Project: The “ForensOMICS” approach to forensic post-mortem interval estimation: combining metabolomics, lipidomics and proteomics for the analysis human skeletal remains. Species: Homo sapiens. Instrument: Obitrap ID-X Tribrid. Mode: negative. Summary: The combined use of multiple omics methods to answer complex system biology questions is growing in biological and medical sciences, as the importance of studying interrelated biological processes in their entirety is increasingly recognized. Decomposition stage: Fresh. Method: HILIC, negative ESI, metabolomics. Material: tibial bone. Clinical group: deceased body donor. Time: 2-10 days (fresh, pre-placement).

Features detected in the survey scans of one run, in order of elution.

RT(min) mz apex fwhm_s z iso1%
12.24 829.583 3.1e4 6 - -
12.24 572.849 1.1e5 17 - -
12.24 640.836 8.0e4 16 - -
12.24 797.591 7.3e4 15 - -
12.24 894.649 6.8e4 13 - -
12.24 708.823 5.6e4 16 - -
12.24 702.807 5.0e4 16 - -
12.24 776.811 4.7e4 8 - -
12.24 780.822 4.3e4 16 - -
12.24 568.834 4.0e4 16 - -
12.24 636.821 3.7e4 16 - -
12.24 649.370 3.7e4 13 - -
12.24 628.871 3.4e4 16 - -
12.24 937.699 3.2e4 9 - -
12.24 441.278 3.2e4 15 - -
12.25 520.908 9.8e4 19 - -
12.25 796.594 7.9e4 15 - -
12.25 394.261 7.7e4 16 - -
12.25 411.268 5.5e4 16 1 29
12.25 377.242 3.1e4 26 - -
12.26 630.807 4.8e4 16 - -
12.26 751.407 4.1e4 9 - -
12.26 498.913 3.3e4 19 1 42
12.26 1091.844 3.1e4 14 1 100
12.27 582.878 1.5e5 19 - -
12.27 909.677 1.4e5 15 1 80
12.27 504.862 1.3e5 19 1 9
12.27 945.645 9.3e4 14 1 76
12.27 439.281 8.4e4 15 - -
12.27 517.297 8.2e4 17 1 38
12.27 508.347 8.0e4 15 1 40
12.27 412.121 7.8e4 19 - -
12.27 873.607 7.5e4 16 1 72
12.27 648.368 6.6e4 15 - -
12.27 578.866 6.1e4 17 - -
12.27 831.560 5.4e4 10 1 61
12.27 370.885 5.2e4 22 - -
12.27 987.693 4.5e4 12 1 73
12.27 903.599 4.5e4 13 - -
12.27 831.653 4.5e4 13 - -
12.27 904.602 4.5e4 10 1 51
12.27 849.627 4.0e4 19 1 71
12.27 1191.922 3.9e4 13 - -
12.27 574.846 3.7e4 17 - -
12.27 1077.834 3.7e4 18 1 86
12.27 720.407 3.7e4 14 - -
12.27 458.860 3.6e4 114 - -
12.27 766.577 3.3e4 5 - -
12.27 1086.745 3.2e4 15 - -
12.27 700.794 3.1e4 16 - -
12.28 825.584 1.4e5 13 1 65
12.28 795.591 1.3e5 15 - -
12.28 977.757 8.4e4 13 1 81
12.28 998.685 5.4e4 9 - -
12.28 409.289 5.1e4 14 - -
12.28 770.794 4.5e4 14 - -
12.28 936.696 4.5e4 11 - -
12.28 997.683 4.2e4 16 - -
12.28 727.387 3.5e4 15 - -
12.28 686.427 3.4e4 16 1 48
12.28 698.794 3.3e4 16 - -
12.28 662.822 3.2e4 9 - -
12.28 916.670 3.0e4 16 - -
12.28 1055.773 3.0e4 19 - -
12.28 496.831 2.9e4 17 - -
12.29 753.544 7.9e4 14 - -
12.29 566.832 6.9e4 18 - -
12.29 823.620 3.9e4 13 1 67
12.29 444.889 3.5e4 16 - -
12.29 564.818 3.1e4 17 - -
12.29 626.790 3.1e4 15 - -
12.29 992.637 2.9e4 12 - -
12.30 718.853 5.6e4 16 - -
12.30 755.544 4.6e4 15 - -
12.30 562.820 4.2e4 17 - -
12.30 352.910 3.2e4 19 - -
12.30 852.602 2.9e4 13 - -
12.31 494.833 4.8e4 18 - -
12.31 358.859 3.8e4 19 - -
12.32 438.872 4.5e4 19 - -
12.32 386.860 3.0e4 12 - -
12.41 359.261 4.7e4 13 - -
12.42 927.761 4.5e4 4 1 56
12.42 901.746 3.8e4 4 1 50
12.51 489.284 4.2e4 20 - -
12.54 498.845 6.7e4 19 - -
12.54 578.866 6.3e4 18 - -
12.55 632.806 3.1e4 12 - -
12.56 709.361 3.2e4 19 1 50
12.56 650.366 3.2e4 16 - -
12.56 352.910 3.2e4 20 - -
12.57 436.875 1.3e5 20 1 8
12.57 826.586 3.2e4 15 - -
12.58 649.370 3.4e4 17 - -
12.58 832.563 3.2e4 5 - -
12.58 530.865 3.0e4 19 - -
12.59 638.830 5.3e4 18 - -
12.59 684.337 4.2e4 19 - -
12.59 997.683 3.3e4 19 1 91
12.59 774.804 3.2e4 16 - -
12.59 428.843 3.0e4 19 - -
12.60 517.297 6.5e4 19 - -
12.60 430.858 5.5e4 20 - -
12.60 776.810 3.9e4 17 - -
12.60 656.882 3.2e4 18 - -
12.61 492.896 4.7e4 20 - -
12.61 430.926 4.3e4 21 - -
12.61 426.846 4.0e4 19 - -
12.61 362.871 3.4e4 21 - -
12.61 512.876 3.3e4 16 - -
12.62 712.835 8.0e4 18 - -
12.63 488.886 3.0e4 16 - -
12.65 374.905 1.1e5 20 - -
12.65 494.833 5.4e4 19 - -
12.65 560.884 5.0e4 16 - -
12.65 770.793 4.0e4 17 - -
12.65 473.253 3.3e4 16 - -
12.66 650.865 1.0e5 18 - -
12.66 588.895 7.2e4 18 - -
12.66 718.853 6.4e4 17 - -
12.66 702.806 5.4e4 18 - -
12.66 987.692 5.1e4 16 - -
12.66 755.544 4.8e4 16 - -
12.66 780.822 4.6e4 17 - -
12.66 706.817 4.6e4 18 - -
12.66 1120.884 4.4e4 19 - -
12.66 498.913 3.7e4 19 - -
12.66 1027.686 3.2e4 18 1 72
12.67 572.849 1.2e5 18 - -
12.67 566.832 7.0e4 19 - -
12.67 438.872 5.0e4 19 - -
12.67 636.821 4.6e4 17 2 57
12.67 568.834 4.5e4 18 - -
12.67 698.794 3.8e4 14 - -
12.67 564.818 3.4e4 18 - -
12.67 440.284 3.1e4 15 - -
12.67 556.804 3.0e4 13 - -
12.67 786.840 3.0e4 16 - -
12.68 504.862 1.3e5 19 - -
12.68 510.879 9.0e4 19 - -
12.68 570.842 5.3e4 20 - -
12.68 574.847 4.3e4 18 - -
12.68 358.859 4.0e4 20 - -
12.68 432.862 3.8e4 18 - -
12.68 441.279 3.6e4 16 - -
12.68 714.840 3.0e4 15 - -
12.69 411.268 6.8e4 16 - -
12.69 634.819 6.0e4 18 - -
12.69 562.820 4.8e4 18 - -
12.69 624.791 3.1e4 17 - -
12.70 870.631 1.4e5 16 1 42
12.70 370.242 5.8e4 17 - -
12.70 754.547 5.0e4 12 - -
12.70 700.794 3.0e4 14 - -
12.71 520.908 1.0e5 20 - -
12.71 978.760 9.2e4 11 1 86
12.71 894.649 7.0e4 16 1 87
12.71 648.368 6.4e4 17 - -
12.71 506.859 5.1e4 18 - -
12.71 500.848 4.6e4 17 - -
12.71 496.831 3.6e4 18 - -
12.71 509.350 3.5e4 14 - -
12.71 526.848 3.5e4 20 - -
12.71 484.328 3.3e4 16 - -
12.71 364.876 3.3e4 19 - -
12.71 464.876 2.9e4 20 - -
12.72 394.261 8.9e4 18 - -
12.73 945.645 1.4e5 10 - -
12.73 795.591 1.1e5 16 1 74
12.73 873.607 7.4e4 8 1 57
12.73 530.368 5.8e4 18 - -
12.73 1092.846 5.0e4 6 1 84
12.73 831.560 4.9e4 17 - -
12.73 1049.796 4.7e4 8 1 83
12.73 991.636 4.2e4 5 1 80
12.73 917.675 3.7e4 10 1 41
12.73 681.505 3.3e4 16 - -
12.73 720.407 3.2e4 14 - -
12.74 576.861 1.5e5 20 - -
12.74 977.757 1.4e5 12 - -
12.74 644.848 1.1e5 19 - -
12.74 439.281 1.1e5 15 - -
12.74 442.892 1.0e5 19 - -
12.74 753.544 7.6e4 16 - -
12.74 708.823 7.4e4 16 - -
12.74 726.384 5.6e4 19 - -
12.74 409.289 5.0e4 16 - -
12.74 825.584 4.9e4 16 - -
12.74 606.321 4.5e4 17 - -
12.74 988.695 4.5e4 7 1 58
12.74 704.808 3.8e4 16 - -
12.74 444.889 3.6e4 17 - -
12.74 916.670 3.6e4 9 - -
12.74 756.545 2.9e4 16 - -
12.74 483.326 9.5e4 16 - -
12.74 508.347 9.2e4 16 - -
12.74 936.696 4.5e4 10 1 91
12.74 630.807 4.4e4 18 - -
12.74 1091.843 4.3e4 9 - -
12.74 466.300 3.4e4 9 - -
